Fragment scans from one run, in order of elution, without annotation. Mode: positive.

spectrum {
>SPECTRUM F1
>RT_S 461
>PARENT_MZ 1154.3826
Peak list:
'1154.3898','100'
'836.6705','7'
'820.1330','2'
'100.1128','6'
}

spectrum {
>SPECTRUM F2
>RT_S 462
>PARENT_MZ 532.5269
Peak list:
'532.5281','100'
'515.4125','80'
'515.3518','18'
'347.2325','6'
'333.2954','13'
'329.2150','34'
'277.2223','6'
'253.1375','2'
'233.1913','6'
'165.0907','5'
'161.0232','2'
'151.0974','47'
'143.0164','29'
'133.0830','7'
'115.0232','6'
'89.0603','8'
'89.0093','6'
'55.0214','5'
}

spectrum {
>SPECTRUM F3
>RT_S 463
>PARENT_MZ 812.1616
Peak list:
'812.1586','94'
'810.6521','97'
'809.6471','100'
'788.6646','58'
'788.6161','6'
'787.6655','62'
'777.5939','18'
'776.5911','27'
'752.5811','34'
'751.5840','20'
'750.5827','17'
'750.5536','6'
'653.6104','7'
'652.6153','5'
'652.5854','5'
'628.5947','20'
'627.6040','5'
'627.5809','8'
'627.5355','4'
'626.5842','21'
'185.0766','5'
'184.0736','99'
}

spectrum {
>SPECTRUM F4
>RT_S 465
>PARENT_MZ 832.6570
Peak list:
'832.6554','100'
'803.1284','2'
'803.1037','1'
'792.5519','1'
'774.6322','44'
'773.5090','8'
'729.5600','1'
'691.5992','4'
'670.6253','5'
'652.6256','2'
'649.5138','7'
'634.6064','1'
'630.6216','2'
'612.6247','2'
'612.5999','3'
'517.8401','1'
'386.2758','1'
'184.0720','10'
}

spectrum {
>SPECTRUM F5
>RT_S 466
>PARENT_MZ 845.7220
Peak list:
'845.7162','19'
'787.6666','100'
'787.5964','4'
'758.5660','2'
'184.0731','21'
}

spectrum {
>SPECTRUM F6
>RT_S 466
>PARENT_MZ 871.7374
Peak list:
'871.7329','17'
'813.6817','100'
'812.5663','3'
'184.0730','18'
}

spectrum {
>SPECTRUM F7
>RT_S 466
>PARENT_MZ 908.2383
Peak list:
'908.2354','100'
'593.1589','1'
'521.1147','1'
'519.1360','5'
'503.1064','3'
'447.0989','1'
'445.1188','20'
'429.0875','15'
'415.0344','1'
'371.1010','30'
'355.0694','28'
'341.0172','10'
'299.0620','1'
'297.0820','3'
'281.0506','10'
'266.9984','4'
'223.0639','2'
'207.0318','1'
}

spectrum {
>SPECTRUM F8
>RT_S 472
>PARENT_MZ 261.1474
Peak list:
'159.0361','49'
'141.0398','100'
'101.0113','13'
'98.9798','97'
}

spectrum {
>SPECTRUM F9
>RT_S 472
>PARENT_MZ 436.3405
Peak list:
'436.3378','100'
'391.3138','5'
'391.2911','23'
'391.2698','18'
'279.1646','7'
'213.9307','2'
'167.0345','15'
'149.0256','58'
'102.1308','1'
'71.0874','8'
'57.0712','3'
}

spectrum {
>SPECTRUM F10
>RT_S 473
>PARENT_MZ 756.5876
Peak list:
'756.5840','100'
'721.6215','1'
'697.4861','1'
'615.5706','9'
'551.4973','1'
'494.3515','1'
'460.2724','1'
'420.3215','13'
'371.3616','1'
'370.3586','1'
'367.3272','1'
'365.3120','1'
'365.1340','1'
'339.2780','1'
'337.2748','22'
'335.3289','1'
'322.3506','1'
'243.2201','1'
'184.0739','5'
}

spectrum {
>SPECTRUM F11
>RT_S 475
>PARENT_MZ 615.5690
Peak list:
'615.5698','61'
'598.5251','5'
'580.5270','100'
'578.5153','12'
'577.5126','3'
'342.2986','16'
'341.2979','28'
'340.2902','18'
'339.2833','5'
'316.2953','3'
'316.2776','8'
'315.2810','19'
'314.2760','22'
'313.2864','2'
'313.2699','8'
'100.1141','4'
'95.0881','2'
}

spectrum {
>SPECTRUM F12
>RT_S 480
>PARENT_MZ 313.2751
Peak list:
'313.2747','100'
'239.2366','1'
'239.0813','3'
'239.0682','4'
'212.1443','1'
'205.0858','15'
'149.0235','43'
'125.1325','1'
'102.1285','1'
'95.0868','1'
'91.0559','30'
'83.0868','1'
'81.0725','1'
'69.0723','1'
'57.0772','2'
'57.0694','1'
'57.0406','2'
}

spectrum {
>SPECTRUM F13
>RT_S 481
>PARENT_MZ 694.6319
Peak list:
'694.6308','28'
'579.5326','100'
'100.1132','10'
}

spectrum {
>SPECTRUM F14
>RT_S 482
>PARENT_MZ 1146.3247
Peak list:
'1146.3208','100'
'1111.2860','15'
'1095.2544','1'
'889.2272','1'
'873.1980','1'
'741.1895','1'
'651.1421','1'
'577.1241','1'
'519.1352','3'
'503.1057','5'
'445.1186','11'
'429.0877','14'
'415.0356','1'
'371.1000','15'
'355.0698','16'
'341.0174','5'
'297.0807','1'
'295.1031','1'
'281.0509','4'
'266.9980','2'
'223.0634','1'
'221.0835','1'
}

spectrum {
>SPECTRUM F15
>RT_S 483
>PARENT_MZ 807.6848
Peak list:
'807.6879','100'
'790.4675','1'
'748.6603','1'
'748.6198','16'
'748.5654','6'
'748.4895','2'
'747.4796','2'
'720.5711','1'
'643.5343','1'
'643.5009','1'
'624.6282','6'
'624.5723','3'
'624.5141','1'
'624.4894','1'
'623.4972','1'
'600.6130','1'
'594.6163','1'
'185.0786','1'
'184.0726','5'
}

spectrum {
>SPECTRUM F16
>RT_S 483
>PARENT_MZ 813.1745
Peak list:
'813.1675','79'
'809.6698','6'
'802.6846','65'
'801.6910','47'
'801.6600','14'
'795.6744','6'
'783.6509','5'
'765.5931','5'
'764.6124','4'
'764.5605','12'
'753.5463','5'
'641.5970','9'
'640.6089','4'
'629.6038','4'
'618.6151','6'
'185.0846','5'
'184.1009','2'
'184.0721','100'
'146.9830','4'
}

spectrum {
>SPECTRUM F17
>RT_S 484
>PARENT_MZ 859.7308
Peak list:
'859.7255','36'
'801.6807','100'
'184.0742','15'
}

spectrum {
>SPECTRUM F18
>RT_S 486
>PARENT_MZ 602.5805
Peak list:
'602.5842','100'
'600.6234','1'
'585.5336','1'
'585.4180','1'
'584.5767','8'
'572.5759','4'
'567.5250','12'
'417.2654','1'
'369.3657','1'
'329.2942','2'
'328.2949','1'
'315.2774','2'
'314.2780','2'
'283.2649','1'
'282.2786','1'
'280.2635','6'
'264.2687','2'
'262.2522','38'
'250.2570','3'
'236.2373','1'
'212.1156','1'
'88.1139','4'
}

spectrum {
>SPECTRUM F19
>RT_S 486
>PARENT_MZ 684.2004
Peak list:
'684.2025','100'
'489.0514','1'
'475.0062','1'
'429.0880','25'
'400.9871','2'
'355.0702','10'
'341.0179','17'
'324.9855','1'
'295.1039','1'
'281.0507','3'
'266.9993','2'
'221.0844','4'
'207.0324','2'
'147.0667','1'
'73.0490','1'
}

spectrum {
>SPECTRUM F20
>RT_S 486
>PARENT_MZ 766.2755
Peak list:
'766.2797','100'
'725.3724','4'
'643.5254','13'
'625.5182','7'
'581.5417','3'
'577.5194','13'
'576.4893','14'
'493.3770','4'
'493.3586','2'
'493.3352','6'
'491.3754','4'
'468.3821','4'
'369.3452','4'
'308.2923','10'
'184.0760','22'
'100.1176','8'
}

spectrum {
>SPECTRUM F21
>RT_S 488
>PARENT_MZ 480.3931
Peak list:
'480.3975','86'
'420.8257','11'
'420.3187','64'
'411.3139','13'
'411.2994','2'
'372.9786','3'
'372.9632','3'
'222.0155','5'
'149.0229','2'
'90.1202','6'
'89.1168','35'
'88.1126','100'
}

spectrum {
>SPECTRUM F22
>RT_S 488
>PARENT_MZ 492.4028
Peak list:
'492.4057','52'
'475.4133','12'
'475.2970','8'
'419.3554','8'
'419.2351','5'
'363.1721','6'
'307.1114','3'
'251.0464','2'
'167.0680','3'
'163.1116','2'
'149.0591','7'
'107.0489','3'
'102.1292','100'
'100.1145','3'
'60.0842','2'
}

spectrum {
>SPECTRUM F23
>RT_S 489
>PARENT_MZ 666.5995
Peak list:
'664.5145','3'
'649.5774','8'
'649.5507','3'
'648.6294','100'
'631.5580','49'
'630.6196','19'
'629.5488','3'
'369.3574','6'
'369.3260','5'
'367.3167','4'
'366.3098','6'
'340.2929','5'
'339.2816','6'
'337.2782','7'
'318.2973','3'
'311.2990','11'
'300.2903','5'
'282.2794','9'
'265.2596','3'
'264.2663','9'
'252.2676','3'
'100.1138','3'
}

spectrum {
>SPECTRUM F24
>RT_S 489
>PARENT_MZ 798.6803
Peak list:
'781.5617','2'
'780.6730','78'
'780.5538','3'
'763.6520','4'
'739.4609','14'
'738.6024','6'
'738.5125','4'
'618.6164','26'
'602.6170','4'
'600.6177','4'
'600.5978','8'
'593.5519','5'
'391.2836','100'
'279.1605','14'
'264.2705','10'
'261.1514','6'
'250.2521','5'
'185.0780','5'
'184.0736','37'
'167.0357','10'
'149.0239','21'
'113.1343','3'
}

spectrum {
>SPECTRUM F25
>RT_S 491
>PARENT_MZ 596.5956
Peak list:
'596.5991','100'
'579.5855','2'
'579.5192','9'
'579.4817','7'
'578.5864','62'
'578.5123','2'
'561.5173','22'
'560.5634','4'
'536.4865','2'
'369.3542','30'
'340.3605','2'
'339.2920','2'
'337.2723','7'
'312.3214','2'
'302.2977','5'
'287.2773','3'
'284.2913','7'
'266.2938','2'
'256.2659','5'
'238.2517','3'
'211.1348','2'
'88.1131','2'
}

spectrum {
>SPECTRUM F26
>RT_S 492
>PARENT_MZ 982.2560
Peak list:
'982.2528','100'
'595.1329','1'
'593.1586','1'
'521.1168','1'
'519.1340','4'
'503.1064','2'
'445.1191','17'
'429.0872','11'
'415.0353','1'
'371.1004','24'
'355.0696','21'
'341.0173','7'
'297.0825','2'
'281.0506','6'
'266.9984','3'
'223.0639','1'
'207.0312','1'
}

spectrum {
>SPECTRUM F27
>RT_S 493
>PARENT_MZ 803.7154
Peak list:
'413.2655','97'
'186.0779','4'
'185.0772','9'
'184.0739','100'
}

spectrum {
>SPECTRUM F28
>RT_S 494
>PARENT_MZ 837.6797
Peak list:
'837.6778','100'
'778.6046','23'
'654.6127','12'
}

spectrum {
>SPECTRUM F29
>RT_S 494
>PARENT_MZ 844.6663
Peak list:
'844.6703','100'
'838.7073','3'
'837.7117','2'
'837.6818','5'
'837.6517','3'
'786.5969','63'
'778.6064','11'
'749.4504','2'
'682.6782','12'
'664.6619','2'
'654.6246','5'
'654.6038','5'
'185.0824','2'
'184.0737','18'
}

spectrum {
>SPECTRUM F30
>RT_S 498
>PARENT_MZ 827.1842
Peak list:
'827.1875','74'
'817.7009','5'
'816.7020','89'
'815.6988','100'
'779.6138','23'
'778.6088','25'
'655.6198','10'
'654.6116','13'
'632.6306','2'
'185.0802','3'
'184.0742','41'
}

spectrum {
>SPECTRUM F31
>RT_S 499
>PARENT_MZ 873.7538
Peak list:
'873.7460','19'
'815.6987','100'
'814.5745','5'
'786.5981','11'
'184.0730','17'
}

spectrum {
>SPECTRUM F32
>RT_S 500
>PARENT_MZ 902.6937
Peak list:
'902.6984','100'
'867.7061','1'
'849.6920','1'
'843.6039','1'
'815.6957','16'
'611.4665','1'
'575.4957','1'
'573.4897','1'
'184.0737','11'
}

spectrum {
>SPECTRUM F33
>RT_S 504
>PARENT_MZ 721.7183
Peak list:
'721.7166','28'
'661.5017','3'
'622.6108','37'
'604.6016','100'
'586.5914','9'
'580.5343','3'
'370.3500','3'
'369.3532','3'
'282.2798','3'
'264.2685','24'
'252.2684','2'
}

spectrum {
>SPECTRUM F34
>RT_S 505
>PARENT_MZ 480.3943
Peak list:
'480.3919','100'
'414.2928','5'
'372.9745','5'
'223.0680','3'
'90.1226','3'
'89.1177','30'
'88.1133','93'
}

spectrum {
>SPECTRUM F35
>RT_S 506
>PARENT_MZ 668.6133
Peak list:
'668.6139','100'
'633.5697','37'
'633.5452','7'
'623.6204','15'
'623.5948','6'
'608.3927','3'
'605.6202','3'
'605.6045','20'
'604.5953','4'
'587.6207','5'
'409.3291','4'
'369.3374','12'
'369.3168','5'
'368.3361','2'
'367.3324','3'
'341.2903','3'
'340.2891','10'
'339.2812','6'
'283.2809','1'
'265.2701','2'
'264.2744','8'
'88.1134','7'
}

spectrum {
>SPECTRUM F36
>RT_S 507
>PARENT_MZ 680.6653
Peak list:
'680.6640','100'
'663.4534','27'
'645.5665','2'
'607.3898','7'
'604.6051','5'
'603.5300','7'
'575.5021','7'
'551.3320','5'
'547.4744','4'
'519.4380','8'
'495.2694','3'
'493.4311','2'
'491.4060','3'
'463.3790','12'
'437.3557','2'
'435.3474','3'
'409.3312','3'
'407.3172','4'
'383.3147','18'
'381.3006','21'
'369.3538','3'
'59.0635','10'
}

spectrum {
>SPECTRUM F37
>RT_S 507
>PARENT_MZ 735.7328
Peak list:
'735.7327','100'
'718.5375','1'
'648.6269','7'
'636.6158','2'
'630.6104','22'
'618.6112','1'
'612.6011','1'
'370.3524','1'
'339.2948','1'
'282.2769','2'
'264.2670','3'
'184.0719','1'
'88.1135','27'
}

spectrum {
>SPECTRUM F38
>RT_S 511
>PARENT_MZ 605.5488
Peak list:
'605.5491','100'
'587.5732','1'
'341.3119','1'
'335.1809','1'
'279.1114','3'
'267.2715','1'
'265.2662','1'
'237.2407','2'
'236.2359','3'
'223.0531','1'
}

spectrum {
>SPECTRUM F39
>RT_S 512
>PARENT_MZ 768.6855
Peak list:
'768.6822','100'
'751.5282','1'
'709.4883','1'
'627.5315','2'
'579.5014','1'
'361.2749','2'
'311.3124','1'
'310.3103','4'
'184.0752','2'
'88.1135','17'
}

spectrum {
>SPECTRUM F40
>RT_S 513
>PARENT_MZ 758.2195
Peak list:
'758.2191','100'
'755.8000','1'
'741.1979','1'
'503.1078','19'
'475.0082','1'
'429.0885','14'
'415.0370','8'
'400.9849','1'
'369.1219','1'
'355.0707','8'
'341.0192','13'
'326.9652','3'
'324.9890','1'
'295.1042','1'
'281.0520','26'
'266.9999','1'
'265.0217','1'
'221.0851','6'
'207.0330','3'
'147.0663','3'
}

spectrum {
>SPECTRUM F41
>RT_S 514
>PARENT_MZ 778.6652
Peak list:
'778.6642','100'
'761.6229','6'
'760.6383','1'
'743.6216','43'
'725.6097','3'
'725.5833','2'
'719.4466','1'
'718.5856','3'
'713.5900','2'
'654.5956','2'
'595.4819','1'
'579.5432','2'
'479.3117','1'
'473.3295','11'
'461.2921','2'
'237.0469','2'
'221.0456','7'
'193.0155','1'
'164.9875','1'
'102.1300','1'
'100.1134','3'
'88.1165','1'
}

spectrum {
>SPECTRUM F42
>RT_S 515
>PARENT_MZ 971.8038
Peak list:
'971.7943','100'
'954.7791','1'
'941.7014','1'
'936.7465','4'
'935.7307','1'
'911.6011','1'
'876.7040','1'
'867.6569','1'
'846.5521','4'
'622.2975','1'
'622.2869','2'
'577.5185','1'
'88.1192','1'
'59.0631','2'
}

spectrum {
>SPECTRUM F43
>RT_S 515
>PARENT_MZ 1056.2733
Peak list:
'1056.2760','100'
'593.1561','1'
'519.1368','4'
'503.1101','2'
'445.1216','16'
'429.0898','11'
'415.0369','1'
'371.1024','22'
'355.0714','18'
'341.0185','6'
'297.0844','1'
'281.0525','4'
'266.9994','2'
'223.0632','1'
}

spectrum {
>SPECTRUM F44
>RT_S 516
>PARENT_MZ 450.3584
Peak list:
'420.3132','34'
'391.2764','27'
'365.1074','53'
'351.3492','10'
'227.1301','17'
'149.0249','12'
'102.1262','8'
'88.1151','30'
'60.0846','36'
'60.0664','24'
'59.0649','100'
}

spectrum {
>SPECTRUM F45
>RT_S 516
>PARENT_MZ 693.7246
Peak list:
'693.7217','64'
'676.5586','13'
'675.6248','9'
'658.5807','100'
'658.5498','4'
'630.6135','9'
'396.3553','8'
'346.2853','3'
'337.2730','4'
'262.2514','5'
'132.1397','5'
'88.1138','16'
}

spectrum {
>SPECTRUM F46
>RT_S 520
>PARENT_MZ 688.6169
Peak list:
'671.5929','5'
'671.4645','10'
'670.6534','9'
'670.6013','11'
'670.5588','7'
'653.5309','5'
'503.3087','100'
'483.3663','7'
'459.2851','10'
'370.3554','45'
'369.3552','28'
'320.2576','5'
'320.2422','5'
'319.2378','27'
'309.1866','7'
'265.1700','4'
'221.1306','8'
'215.1468','6'
'177.1091','20'
'135.1192','4'
'133.0860','29'
'89.0592','9'
}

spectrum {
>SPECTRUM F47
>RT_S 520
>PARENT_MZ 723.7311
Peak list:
'723.7319','100'
'706.5826','2'
'706.5220','1'
'688.5714','4'
'670.5640','2'
'663.4524','2'
'636.6255','8'
'624.6271','2'
'618.6185','19'
'600.6053','1'
'370.3549','41'
'369.3506','32'
'320.2319','2'
'319.2286','2'
'302.2191','1'
'301.2176','2'
'264.2690','3'
'243.2114','1'
'175.1473','1'
'161.1323','1'
'147.1170','1'
'88.1137','33'
}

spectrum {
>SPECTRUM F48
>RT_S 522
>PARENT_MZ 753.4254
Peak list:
'753.4247','100'
'712.3487','3'
'508.4078','2'
'392.2912','3'
'385.2394','1'
'384.2206','2'
'379.3947','2'
'339.9981','1'
'123.1212','1'
'89.1168','1'
'88.1170','1'
}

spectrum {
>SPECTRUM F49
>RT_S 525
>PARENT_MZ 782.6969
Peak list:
'782.6915','100'
'723.4921','7'
'623.5095','3'
'599.4980','4'
'577.5286','2'
'565.4721','2'
'509.4265','2'
'509.4023','4'
'461.3601','2'
'437.3658','2'
'184.0730','35'
'102.1293','13'
'100.1129','3'
}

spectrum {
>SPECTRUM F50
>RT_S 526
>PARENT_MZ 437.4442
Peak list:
'437.4450','52'
'392.2915','100'
'377.2105','7'
'350.2118','2'
'280.1679','4'
'262.1524','6'
'256.9604','34'
'168.0296','12'
'167.0285','3'
'150.0332','16'
'149.0223','62'
'88.1142','51'
}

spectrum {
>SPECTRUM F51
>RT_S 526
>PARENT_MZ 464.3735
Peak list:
'464.3774','100'
'447.1138','13'
'447.0854','6'
'434.3228','9'
'343.0201','17'
'283.0528','7'
'171.1389','2'
'88.1083','4'
'74.0994','81'
'74.0722','2'
}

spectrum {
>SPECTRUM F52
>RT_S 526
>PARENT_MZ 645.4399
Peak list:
'645.4443','100'
'628.4759','2'
'627.6790','4'
'627.6270','1'
'610.5739','3'
'482.4003','1'
'460.2785','3'
'369.3558','5'
'345.1635','1'
'289.1009','2'
'263.2561','6'
'262.2504','2'
'147.1120','1'
'89.0601','1'
}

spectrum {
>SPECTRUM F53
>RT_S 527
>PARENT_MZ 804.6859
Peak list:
'804.6823','100'
'745.4940','2'
'745.4692','4'
'703.5659','1'
'621.4971','3'
'621.4746','4'
'414.2679','67'
'413.2650','69'
'302.1503','2'
'184.0735','11'
'100.1108','2'
}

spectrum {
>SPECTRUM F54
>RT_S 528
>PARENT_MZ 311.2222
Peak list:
'294.1953','10'
'293.2098','100'
'251.0362','2'
'221.1149','4'
}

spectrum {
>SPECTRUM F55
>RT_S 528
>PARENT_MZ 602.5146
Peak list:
'602.5174','100'
'600.6210','2'
'567.5707','6'
'417.2546','5'
'252.2722','1'
'212.1176','18'
'133.0886','5'
'88.1130','50'
}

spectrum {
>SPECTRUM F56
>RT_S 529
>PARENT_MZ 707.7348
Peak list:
'707.7365','100'
'689.6235','3'
'689.5975','3'
'672.6029','7'
'672.5712','7'
'648.5567','4'
'644.6332','13'
'630.5578','5'
'630.5355','12'
'629.5164','4'
'620.6293','3'
'620.5959','7'
'608.6478','5'
'608.6255','23'
'602.6411','3'
'524.4672','7'
'429.3707','6'
'369.3517','4'
'337.2696','3'
'268.2977','4'
'184.0715','4'
'88.1133','34'
}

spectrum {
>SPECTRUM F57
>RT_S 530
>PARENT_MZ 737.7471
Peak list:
'737.7484','100'
'702.5700','2'
'650.6422','7'
'638.6447','3'
'632.6287','20'
'620.6376','1'
'614.6242','2'
'579.5310','1'
'282.2775','1'
'264.2696','4'
'88.1133','28'
'59.0633','1'
}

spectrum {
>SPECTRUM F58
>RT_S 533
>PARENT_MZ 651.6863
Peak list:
'633.6373','100'
'615.6274','15'
'603.6301','3'
'283.2838','4'
'282.2795','5'
'265.2726','25'
'264.2694','32'
'253.2724','2'
'252.2693','3'
}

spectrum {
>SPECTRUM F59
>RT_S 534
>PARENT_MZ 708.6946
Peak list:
'708.6951','100'
'691.5845','4'
'632.6402','4'
'609.6398','4'
'603.5320','21'
'575.5025','98'
'549.4913','4'
'547.4695','12'
'521.4531','8'
'519.4368','8'
'491.4100','10'
'463.3765','15'
'439.3824','5'
'437.3639','14'
'435.3457','88'
'411.3463','100'
'409.3304','45'
'407.3106','3'
'265.2505','3'
'263.2373','5'
'88.1122','3'
'59.0628','14'
}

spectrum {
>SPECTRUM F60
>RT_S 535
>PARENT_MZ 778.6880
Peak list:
'761.6224','13'
'760.6354','6'
'743.6215','100'
'731.5987','7'
'725.6123','21'
'713.5754','6'
'672.6338','8'
'577.5219','9'
'575.5038','48'
'551.5101','7'
'549.4816','11'
'491.3386','8'
'489.3341','5'
'473.3323','23'
'473.3150','6'
'467.4121','7'
'461.2957','10'
'461.2740','4'
'237.0403','5'
'221.0482','22'
'209.0101','5'
'88.1137','18'
}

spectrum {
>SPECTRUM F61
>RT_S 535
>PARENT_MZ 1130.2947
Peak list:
'1130.2927','100'
'593.1556','1'
'519.1381','3'
'503.1072','2'
'445.1195','13'
'429.0877','9'
'415.0403','1'
'371.1011','19'
'355.0703','13'
'341.0162','5'
'297.0828','1'
'281.0500','3'
'266.9988','2'
'223.0652','1'
}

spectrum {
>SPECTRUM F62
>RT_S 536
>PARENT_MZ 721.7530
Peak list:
'721.7521','100'
'719.2869','1'
'704.6879','1'
'703.6813','1'
'686.6017','3'
'634.6521','15'
'634.6135','1'
'622.6543','1'
'616.6394','3'
'580.5350','11'
'451.2273','3'
'451.2059','2'
'370.3545','7'
'369.3545','5'
'340.2916','1'
'266.2825','2'
'245.2347','1'
'243.2032','1'
'184.0748','2'
'88.1139','38'
'59.0630','4'
}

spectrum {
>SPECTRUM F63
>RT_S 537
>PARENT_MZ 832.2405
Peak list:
'832.2375','100'
'815.2136','1'
'577.1248','2'
'503.1062','5'
'489.0544','1'
'429.0890','5'
'415.0370','4'
'400.9845','1'
'355.0702','31'
'341.0181','4'
'326.9659','1'
'295.1036','1'
'281.0513','11'
'266.9986','2'
'221.0845','6'
'207.0323','1'
'147.0655','1'
}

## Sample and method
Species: Rattus norvegicus
Sample: method: RP LC-QTOF; material: plasma
Project: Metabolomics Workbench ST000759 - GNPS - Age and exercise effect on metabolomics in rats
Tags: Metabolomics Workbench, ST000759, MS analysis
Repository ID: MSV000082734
